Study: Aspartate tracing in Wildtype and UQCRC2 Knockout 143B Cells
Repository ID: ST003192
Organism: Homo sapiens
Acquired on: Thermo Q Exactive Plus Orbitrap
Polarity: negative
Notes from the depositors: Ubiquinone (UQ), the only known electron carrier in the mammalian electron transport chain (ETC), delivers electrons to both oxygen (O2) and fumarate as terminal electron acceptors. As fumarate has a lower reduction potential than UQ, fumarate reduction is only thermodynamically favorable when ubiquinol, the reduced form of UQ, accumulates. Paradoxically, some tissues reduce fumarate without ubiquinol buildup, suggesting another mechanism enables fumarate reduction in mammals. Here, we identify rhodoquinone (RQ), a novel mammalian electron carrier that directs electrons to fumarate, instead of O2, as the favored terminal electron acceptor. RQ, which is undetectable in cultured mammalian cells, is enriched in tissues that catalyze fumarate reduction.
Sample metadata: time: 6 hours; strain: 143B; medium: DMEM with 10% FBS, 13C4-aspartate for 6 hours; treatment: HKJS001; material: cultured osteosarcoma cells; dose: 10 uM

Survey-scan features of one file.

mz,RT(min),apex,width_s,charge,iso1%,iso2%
173.044,8.30,9.9e4,14,-,-,-
132.899,8.30,9.3e4,36,-,-,-
246.020,8.30,5.2e4,6,-,-,-
219.931,8.30,5.0e4,10,-,-,-
82.953,8.30,4.2e4,14,-,-,-
112.039,8.30,3.3e4,11,-,-,-
221.927,8.30,3.3e4,10,-,-,-
168.102,8.30,2.9e4,13,-,-,-
367.081,8.30,2.7e4,7,-,-,-
517.128,8.30,8.5e4,7,1,27,43
333.059,8.30,3.9e4,16,-,-,-
205.017,8.32,2.2e5,11,-,-,-
384.024,8.32,1.1e5,8,-,-,-
145.117,8.32,1.0e5,9,-,-,-
202.082,8.32,8.5e4,13,-,-,-
141.979,8.32,7.6e4,17,-,-,-
194.905,8.32,6.5e4,26,-,-,-
218.994,8.32,5.0e4,10,-,-,-
93.044,8.32,4.7e4,24,-,-,-
99.007,8.32,4.5e4,11,-,-,-
220.929,8.32,3.8e4,10,-,-,-
214.070,8.32,3.7e4,17,-,-,-
131.089,8.32,3.7e4,7,-,-,-
167.057,8.32,3.4e4,19,-,-,-
127.112,8.32,3.3e4,13,-,-,-
873.189,8.32,3.1e4,10,-,-,-
329.124,8.32,2.9e4,47,-,-,-
373.068,8.32,2.9e4,7,-,-,-
562.036,8.33,2.4e4,13,-,-,-
229.035,8.33,2.3e4,9,-,-,-
145.052,8.35,1.6e5,13,-,-,-
132.055,8.35,1.6e5,7,-,-,-
82.028,8.35,1.3e5,19,-,-,-
181.037,8.35,1.1e5,14,-,-,-
83.024,8.35,9.0e4,7,-,-,-
136.050,8.35,8.5e4,6,-,-,-
148.050,8.35,8.4e4,6,-,-,-
808.170,8.35,7.6e4,9,-,-,-
319.027,8.35,6.7e4,13,-,-,-
371.071,8.35,6.4e4,7,-,-,-
163.061,8.35,6.3e4,6,-,-,-
107.024,8.35,6.3e4,10,-,-,-
92.024,8.35,6.3e4,6,-,-,-
122.035,8.35,5.9e4,6,-,-,-
333.111,8.35,5.7e4,10,1,14,-
130.039,8.35,5.7e4,9,-,-,-
120.055,8.35,5.1e4,6,-,-,-
830.152,8.35,5.1e4,9,-,-,-
123.055,8.35,4.2e4,6,-,-,-
309.109,8.35,3.9e4,14,-,-,-
551.078,8.35,3.6e4,10,1,34,79
336.094,8.35,3.2e4,9,-,-,-
528.204,8.35,2.8e4,11,-,-,-
457.167,8.35,1.8e5,11,1,20,-
411.077,8.35,2.9e4,13,-,-,-
315.099,8.35,2.7e4,11,-,-,-
402.164,8.35,2.4e4,13,-,-,-
356.149,8.37,2.0e5,10,1,14,5
291.131,8.37,1.5e5,10,-,-,-
150.001,8.37,4.8e4,33,-,-,-
368.108,8.37,4.4e4,17,-,-,-
99.044,8.37,4.2e4,7,-,-,-
243.038,8.37,4.1e4,6,-,-,-
91.039,8.37,3.4e4,6,-,-,-
100.039,8.37,3.2e4,17,-,-,-
200.173,8.37,3.0e4,11,-,-,-
136.039,8.37,2.9e4,19,-,-,-
133.065,8.37,2.3e4,7,-,-,-
627.220,8.37,1.1e5,8,1,37,16
481.164,8.37,9.6e4,8,1,17,-
661.171,8.37,3.9e4,9,1,43,58
257.077,8.39,7.0e4,17,-,-,-
86.023,8.39,5.5e4,20,-,-,-
143.034,8.39,5.1e4,50,-,-,-
141.054,8.39,4.9e4,14,-,-,-
265.020,8.39,4.6e4,12,-,-,-
185.041,8.39,4.5e4,11,-,-,-
72.992,8.39,3.7e4,6,-,-,-
330.024,8.39,3.0e4,11,-,-,-
349.046,8.39,2.8e4,9,-,-,-
607.227,8.40,8.6e4,10,1,28,-
366.108,8.40,6.8e4,19,-,-,-
276.063,8.40,4.8e4,9,-,-,-
356.051,8.40,2.9e4,16,-,-,-
241.011,8.40,2.8e4,16,-,-,-
167.043,8.42,2.2e5,17,-,-,-
329.086,8.42,1.6e5,9,1,12,5
84.044,8.42,1.5e5,13,-,-,-
165.018,8.42,1.2e5,36,-,-,-
100.932,8.42,8.9e4,14,-,-,-
168.014,8.42,7.4e4,19,-,-,-
128.047,8.42,7.3e4,11,-,-,-
458.125,8.42,6.8e4,10,-,-,-
97.039,8.42,6.7e4,16,-,-,-
422.120,8.42,4.3e4,10,1,25,16
213.112,8.42,4.2e4,34,-,-,-
181.086,8.42,3.7e4,13,-,-,-
243.966,8.42,3.7e4,10,-,-,-
137.096,8.42,3.5e4,7,-,-,-
137.023,8.42,3.5e4,23,-,-,-
497.138,8.42,3.4e4,7,-,-,-
151.075,8.42,2.8e4,10,-,-,-
197.154,8.42,2.8e4,6,-,-,-
258.081,8.42,2.7e4,4,-,-,-
568.155,8.42,2.3e4,9,-,-,-
606.166,8.42,5.3e4,9,1,32,-
383.100,8.42,4.6e4,19,1,13,-
507.150,8.42,4.3e4,11,-,-,-
474.060,8.42,3.6e4,11,-,-,-
145.068,8.44,1.9e5,17,-,-,-
102.055,8.44,1.8e5,7,-,-,-
145.072,8.44,1.1e5,7,-,-,-
145.048,8.44,8.6e4,4,-,-,-
108.011,8.44,8.2e4,13,-,-,-
181.965,8.44,7.5e4,10,-,-,-
347.050,8.44,6.9e4,9,-,-,-
182.986,8.44,6.8e4,13,-,-,-
115.919,8.44,5.8e4,13,-,-,-
787.116,8.44,5.4e4,10,-,-,-
326.129,8.44,4.8e4,11,-,-,-
183.017,8.44,3.8e4,11,-,-,-
109.028,8.44,3.2e4,9,-,-,-
123.991,8.44,3.0e4,9,-,-,-
337.091,8.44,2.4e4,10,-,-,-
438.115,8.45,2.3e5,9,1,26,21
359.168,8.45,3.1e4,17,-,-,-
640.116,8.45,2.8e4,9,1,38,41
328.022,8.45,2.5e4,9,-,-,-
115.039,8.46,2.1e5,59,-,-,-
335.095,8.46,2.0e5,13,-,-,-
116.927,8.46,1.8e5,20,-,-,-
436.112,8.46,1.5e5,9,1,16,-
377.085,8.46,1.4e5,13,1,15,32
417.060,8.46,1.4e5,9,-,-,-
472.065,8.46,1.0e5,10,1,37,-
275.088,8.46,8.0e4,16,-,-,-
451.011,8.46,6.4e4,9,1,34,51
99.055,8.46,6.3e4,16,-,-,-
460.109,8.46,6.2e4,9,1,16,-
113.034,8.46,5.4e4,21,-,-,-
313.101,8.46,5.3e4,16,-,-,-
439.054,8.46,4.7e4,7,-,-,-
585.110,8.46,3.7e4,7,-,-,-
404.104,8.46,3.6e4,16,-,-,-
108.044,8.46,3.4e4,6,-,-,-
156.065,8.46,3.1e4,10,-,-,-
165.055,8.46,3.1e4,19,-,-,-
476.083,8.46,2.8e4,7,-,-,-
456.071,8.46,2.6e4,9,-,-,-
229.180,8.46,2.6e4,4,-,-,-
286.060,8.46,2.3e4,4,-,-,-
308.032,8.47,6.6e4,10,-,-,-
564.057,8.47,3.3e4,9,-,-,-
321.130,8.47,2.6e4,16,-,-,-
401.065,8.47,2.4e4,10,-,-,-
98.023,8.49,2.3e5,162,-,-,-
125.005,8.49,2.2e5,14,-,-,-
106.979,8.49,8.1e4,14,-,-,-
488.181,8.49,6.0e4,11,-,-,-
81.952,8.49,5.8e4,11,-,-,-
270.076,8.49,5.1e4,9,-,-,-
99.044,8.49,4.8e4,23,-,-,-
90.932,8.49,4.6e4,20,-,-,-
97.028,8.49,4.5e4,36,-,-,-
170.117,8.49,4.1e4,26,-,-,-
96.008,8.49,3.8e4,21,-,-,-
127.014,8.49,3.6e4,11,-,-,-
153.055,8.49,3.5e4,19,-,-,-
431.951,8.49,3.4e4,9,-,-,-
84.008,8.49,3.2e4,14,-,-,-
364.092,8.49,2.3e4,7,-,-,-
286.978,8.49,1.0e5,10,-,-,-
419.057,8.49,3.3e4,9,-,-,-
576.953,8.49,3.0e4,7,-,-,-
302.099,8.51,1.8e5,13,1,12,-
396.006,8.51,1.7e5,9,1,23,-
125.003,8.51,8.9e4,13,-,-,-
125.899,8.51,7.2e4,7,-,-,-
418.000,8.51,7.0e4,5,-,-,-
429.956,8.51,6.2e4,9,-,-,-
193.072,8.51,4.9e4,10,-,-,-
251.017,8.51,4.0e4,7,-,-,-
335.053,8.51,3.9e4,10,-,-,-
430.954,8.51,3.1e4,7,-,-,-
418.062,8.51,3.1e4,11,-,-,-
257.212,8.51,2.3e4,3,-,-,-
235.075,8.52,5.1e4,12,-,-,-
543.000,8.52,3.8e4,9,1,39,45
482.091,8.52,2.3e4,11,-,-,-
521.033,8.54,5.5e4,9,-,-,-
162.957,8.54,4.5e4,39,-,-,-
187.071,8.54,4.4e4,11,-,-,-
108.020,8.54,4.3e4,17,-,-,-
167.057,8.54,3.0e4,7,-,-,-
156.138,8.54,2.7e4,7,-,-,-
237.134,8.54,2.6e4,11,-,-,-
123.996,8.54,2.2e4,6,-,-,-
499.051,8.54,1.2e5,7,1,10,14
398.002,8.54,4.4e4,10,-,-,-
468.118,8.54,3.3e4,10,-,-,-
624.065,8.54,3.3e4,9,-,-,-
454.077,8.54,2.6e4,10,-,-,-
313.071,8.56,1.2e5,9,-,-,-
487.010,8.56,4.4e4,11,1,47,65
137.023,8.56,4.2e4,19,-,-,-
474.115,8.56,4.0e4,11,1,32,-
137.096,8.56,3.9e4,13,-,-,-
475.055,8.56,3.7e4,9,-,-,-
142.086,8.56,3.4e4,9,-,-,-
295.093,8.56,2.7e4,6,-,-,-
453.059,8.56,1.0e5,9,1,23,-
287.981,8.56,9.5e4,9,-,-,-
578.088,8.56,5.9e4,10,-,-,-
600.057,8.56,3.6e4,7,-,-,-
612.025,8.56,3.3e4,9,1,32,51
453.073,8.58,1.7e5,10,-,-,-
124.011,8.58,1.1e5,6,-,-,-
100.075,8.58,8.9e4,13,-,-,-
189.053,8.58,7.5e4,13,-,-,-
130.039,8.58,7.4e4,7,-,-,-
126.055,8.58,7.1e4,20,-,-,-
120.055,8.58,5.7e4,10,-,-,-
116.034,8.58,5.0e4,17,-,-,-
74.992,8.58,4.8e4,31,-,-,-
530.172,8.58,4.6e4,10,-,-,-
84.989,8.58,3.5e4,6,-,-,-
146.072,8.58,2.9e4,6,-,-,-
227.992,8.58,2.6e4,17,-,-,-
556.105,8.58,2.4e4,9,-,-,-
243.062,8.59,7.4e4,13,1,27,-
344.032,8.59,3.6e4,17,-,-,-
469.046,8.59,2.3e4,10,-,-,-
211.133,8.61,3.5e4,23,-,-,-
328.127,8.61,3.2e4,17,-,-,-
105.033,8.61,3.1e4,17,-,-,-
126.091,8.61,2.9e4,9,-,-,-
306.110,8.61,2.9e4,6,-,-,-
632.267,8.61,2.4e4,10,-,-,-
434.102,8.61,9.3e4,9,-,-,-
406.001,8.61,5.7e4,9,-,-,-
265.086,8.63,6.7e4,13,-,-,-
136.996,8.63,3.9e4,41,-,-,-
99.019,8.63,3.3e4,6,-,-,-
635.143,8.63,3.3e4,9,1,54,-
325.990,8.63,2.7e4,9,-,-,-
133.086,8.63,2.7e4,11,-,-,-
186.084,8.63,2.3e4,6,-,-,-
328.058,8.64,1.9e5,16,1,14,-
614.157,8.64,1.9e5,9,1,34,10
328.046,8.64,3.2e4,13,-,-,-
156.102,8.66,3.7e4,17,-,-,-
168.049,8.66,3.6e4,9,-,-,-
139.006,8.66,2.8e4,7,-,-,-
306.120,8.66,2.5e4,6,-,-,-
284.061,8.66,2.4e4,24,-,-,-
362.994,8.66,3.0e4,11,-,-,-
95.960,8.68,1.9e5,6,-,-,-
129.539,8.68,2.7e4,6,-,-,-
613.160,8.68,1.2e5,10,-,-,-
262.086,8.68,3.4e4,16,-,-,-
134.046,8.70,2.3e5,19,-,-,-
152.533,8.70,2.2e5,16,-,-,-
87.044,8.70,2.1e5,235,-,-,-
210.087,8.70,1.2e5,16,-,-,-
76.519,8.70,1.1e5,14,-,-,-
796.227,8.70,8.9e4,10,1,63,-
177.033,8.70,5.9e4,14,-,-,-
179.045,8.70,5.7e4,17,-,-,-
175.024,8.70,4.8e4,14,-,-,-
153.066,8.70,3.6e4,11,-,-,-
184.097,8.70,3.3e4,9,-,-,-
673.207,8.70,3.3e4,13,-,-,-
133.065,8.70,3.0e4,17,-,-,-
156.138,8.70,2.8e4,6,-,-,-
521.132,8.71,2.6e4,9,-,-,-
143.045,8.73,9.7e4,14,-,-,-
160.006,8.73,9.4e4,16,-,-,-
80.964,8.73,9.0e4,6,-,-,-
71.012,8.73,8.8e4,39,-,-,-
361.996,8.73,8.8e4,16,-,-,-
108.020,8.73,5.0e4,26,-,-,-
156.065,8.73,4.6e4,19,-,-,-
979.291,8.73,4.3e4,7,-,-,-
109.028,8.73,3.7e4,6,-,-,-
128.029,8.73,3.0e4,11,-,-,-
273.085,8.73,2.8e4,14,-,-,-
228.098,8.73,8.2e4,14,-,-,-
363.992,8.73,3.8e4,17,-,-,-
311.092,8.75,8.7e4,13,-,-,-
157.129,8.75,6.8e4,6,-,-,-
200.068,8.75,5.8e4,11,-,-,-
260.088,8.75,5.7e4,16,-,-,-
242.078,8.75,5.3e4,14,-,-,-
108.044,8.75,4.5e4,30,-,-,-
181.086,8.75,4.1e4,17,-,-,-
170.081,8.75,4.0e4,14,-,-,-
306.052,8.75,1.2e5,14,-,-,-
306.105,8.75,6.9e4,13,-,-,-
275.099,8.75,3.6e4,13,-,-,-
131.044,8.77,2.1e5,6,-,-,-
132.055,8.77,2.1e5,6,-,-,-
548.190,8.77,1.5e5,9,1,16,-
130.039,8.77,1.5e5,14,-,-,-
157.050,8.77,1.5e5,6,-,-,-
131.034,8.77,1.4e5,13,-,-,-
125.899,8.77,1.0e5,10,-,-,-
91.029,8.77,7.4e4,4,-,-,-
345.087,8.77,6.4e4,9,-,-,-
98.972,8.77,6.3e4,14,-,-,-
427.124,8.77,6.2e4,11,-,-,-
92.024,8.77,5.8e4,10,-,-,-
159.126,8.77,5.0e4,91,-,-,-
114.935,8.77,5.0e4,29,-,-,-
183.065,8.77,4.9e4,6,-,-,-
200.056,8.77,3.8e4,11,-,-,-
158.128,8.77,3.4e4,7,-,-,-
150.055,8.77,2.6e4,6,-,-,-
254.248,8.77,2.5e4,23,-,-,-
365.124,8.78,4.9e4,10,-,-,-
445.091,8.78,4.3e4,11,-,-,-
90.008,8.80,1.6e5,140,-,-,-
154.026,8.80,1.3e5,17,-,-,-
136.862,8.80,6.7e4,6,-,-,-
83.024,8.80,6.0e4,6,-,-,-
95.024,8.80,4.7e4,14,-,-,-
127.896,8.80,4.6e4,33,-,-,-
311.082,8.80,4.0e4,16,-,-,-
306.132,8.80,3.3e4,7,-,-,-
401.100,8.80,2.6e4,4,-,-,-
281.038,8.80,2.4e4,10,-,-,-
226.048,8.82,7.0e4,10,-,-,-
123.992,8.82,7.0e4,13,-,-,-
243.075,8.82,6.9e4,10,-,-,-
672.208,8.82,5.9e4,13,-,-,-
150.057,8.82,4.9e4,9,-,-,-
287.101,8.82,4.1e4,12,-,-,-
304.115,8.82,3.5e4,17,-,-,-
286.060,8.82,3.2e4,17,-,-,-
475.098,8.82,3.1e4,4,-,-,-
695.243,8.83,1.4e5,13,1,23,-
351.093,8.83,4.8e4,16,-,-,-
337.093,8.83,3.1e4,16,-,-,-
220.032,8.85,2.4e5,10,-,-,-
128.037,8.85,2.0e5,7,-,-,-
174.031,8.85,1.9e5,13,-,-,-
146.054,8.85,1.5e5,9,-,-,-
151.061,8.85,1.5e5,9,-,-,-
128.039,8.85,7.8e4,6,-,-,-
168.102,8.85,5.3e4,24,-,-,-
116.933,8.85,2.5e4,6,-,-,-
176.044,8.87,2.1e5,17,-,-,-
128.029,8.87,1.0e5,10,-,-,-
174.051,8.87,8.0e4,13,-,-,-
104.061,8.87,7.4e4,13,-,-,-
127.111,8.87,5.5e4,37,-,-,-
167.106,8.87,5.1e4,61,-,-,-
86.023,8.87,4.1e4,21,-,-,-
221.117,8.87,3.7e4,17,-,-,-
181.086,8.87,3.0e4,7,-,-,-
253.144,8.87,3.0e4,4,-,-,-
132.055,8.89,1.4e5,4,-,-,-
133.051,8.89,9.7e4,4,-,-,-
842.296,8.89,7.2e4,9,-,-,-
72.008,8.89,5.7e4,19,-,-,-
129.031,8.89,5.6e4,13,-,-,-
84.008,8.89,4.9e4,13,-,-,-
878.309,8.89,4.7e4,11,-,-,-
512.177,8.89,3.4e4,11,-,-,-
237.089,8.89,3.2e4,7,-,-,-
117.074,8.89,3.2e4,9,-,-,-
255.099,8.89,2.9e4,4,-,-,-
659.231,8.90,8.3e4,12,1,28,-
168.027,8.92,2.1e5,16,-,-,-
175.037,8.92,1.4e5,14,-,-,-
343.090,8.92,1.1e5,13,1,11,-
293.099,8.92,4.8e4,9,-,-,-
97.148,8.92,4.4e4,26,-,-,-
229.180,8.92,2.7e4,7,-,-,-
681.209,8.92,2.4e4,10,-,-,-
532.084,8.92,2.3e4,9,-,-,-
468.129,8.92,7.6e4,27,1,20,-
131.053,8.94,1.9e5,14,-,-,-
125.899,8.94,1.2e5,6,-,-,-
349.018,8.94,8.3e4,11,-,-,-
186.025,8.94,8.0e4,16,-,-,-
100.039,8.94,5.9e4,30,-,-,-
184.000,8.94,4.8e4,16,-,-,-
105.033,8.94,4.7e4,10,-,-,-
357.133,8.94,4.2e4,15,-,-,-
119.034,8.94,3.5e4,9,-,-,-
116.034,8.94,3.4e4,11,-,-,-
105.037,8.94,3.3e4,7,-,-,-
81.044,8.94,3.2e4,32,-,-,-
351.014,8.94,3.0e4,13,-,-,-
201.112,8.96,6.7e4,199,-,-,-
174.114,8.96,5.7e4,16,-,-,-
245.971,8.97,4.2e4,13,-,-,-
315.068,8.99,1.2e5,9,-,-,-
71.012,8.99,1.1e5,16,-,-,-
145.988,8.99,7.9e4,6,-,-,-
